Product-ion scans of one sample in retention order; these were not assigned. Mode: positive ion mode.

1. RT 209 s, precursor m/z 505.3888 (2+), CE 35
strong (>30%): 133.0853 173.4603 177.1117 362.2211 547.3312
medium (5-30%): 102.0671 115.2351 122.1798 122.6731 126.7246 126.7548 129.0802 142.2538 168.3313 176.5900 296.5751 348.5443 370.5912 384.4996 482.5113 558.1685 673.5163 679.4052 713.0132 866.8259 912.8248

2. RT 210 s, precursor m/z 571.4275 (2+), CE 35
strong (>30%): 133.0852 177.1115 221.1377
medium (5-30%): 117.1587 121.1722 129.7366 131.0698 140.9263 141.8150 152.7890 157.8828 164.1707 166.5415 173.4575 175.0965 272.5633 325.6852 415.6430 480.2819 557.6410 1131.0922

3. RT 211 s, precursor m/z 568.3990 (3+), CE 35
strong (>30%): 173.4617 551.4493
medium (5-30%): 143.6896 173.4501 199.8840 219.4035 225.5263 236.0230 309.5221 449.0648 549.4169 563.2059 768.1151 807.8209 809.1318 943.2552

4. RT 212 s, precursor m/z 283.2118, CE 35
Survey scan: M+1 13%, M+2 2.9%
strong (>30%): 70.0647 112.0864
medium (5-30%): 283.2115
weak (<5%): 89.0592

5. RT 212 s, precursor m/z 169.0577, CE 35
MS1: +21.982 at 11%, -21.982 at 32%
strong (>30%): 54.9799 57.5283 62.5697 63.5553 91.5531 107.6794 151.8147

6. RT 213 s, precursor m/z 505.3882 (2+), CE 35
strong (>30%): 133.0853 173.4563 173.4658 177.1115 362.2206
medium (5-30%): 117.0906 118.7523 131.0698 134.2431 143.6373 143.6452 145.8690 159.7160 161.6227 177.3789 199.1242 205.0618 221.1369 243.1513 245.7543 264.8924 310.7002 348.6039 362.7223 470.4473 481.8766 680.6663 765.4474

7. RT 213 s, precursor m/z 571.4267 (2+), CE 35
strong (>30%): 133.0853 173.4630
medium (5-30%): 111.4731 129.9903 133.5899 133.8457 134.0886 173.4343 173.4535 177.1114 181.0170 221.1370 312.0243 341.3410 563.4133 696.4393 815.3652 1085.4557

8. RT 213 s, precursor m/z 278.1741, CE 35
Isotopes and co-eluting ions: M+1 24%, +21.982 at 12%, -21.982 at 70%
strong (>30%): 278.1741
medium (5-30%): 163.0986 175.0857 203.0809 260.1638
weak (<5%): 60.0643 62.0556 66.9990 75.0082 79.9906 94.0129 177.1520 204.0996 247.8127 248.7223

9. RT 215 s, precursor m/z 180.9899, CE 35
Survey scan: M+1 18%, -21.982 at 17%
strong (>30%): 98.9005 116.9918 160.1665 180.9893

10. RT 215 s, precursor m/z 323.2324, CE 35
strong (>30%): 104.8684 105.0694 125.8716 172.0110 263.1827

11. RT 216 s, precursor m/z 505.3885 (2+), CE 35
strong (>30%): 133.0853 173.4610 177.1114
medium (5-30%): 115.6137 117.0906 118.2644 134.4714 139.8124 154.1757 162.9224 173.0108 173.4515 182.6250 189.0017 199.1240 221.1377 341.3405 362.2209 399.9987 407.5832 430.5377 457.0686 459.2802 627.9859 628.4922 675.6954 732.2632 830.1282

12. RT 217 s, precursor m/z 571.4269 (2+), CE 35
strong (>30%): 133.0853 173.4602 177.1114
medium (5-30%): 121.9290 123.6498 129.0710 132.9605 134.0885 140.0563 155.3984 175.7440 183.6262 196.8141 203.0665 207.2048 256.8945 258.2035 261.1868 261.3232 262.8745 267.9979 292.2090 315.2069 341.3400 381.1960 423.8905 428.7623 445.9149

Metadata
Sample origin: Homo sapiens
Mass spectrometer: Obitrap ID-X Tribrid
Sample: time: 872 days post-mortem; material: tibial bone; clinical group: deceased body donor; method: HILIC, positive ESI, metabolomics; decomposition stage: Skeletonised
Study: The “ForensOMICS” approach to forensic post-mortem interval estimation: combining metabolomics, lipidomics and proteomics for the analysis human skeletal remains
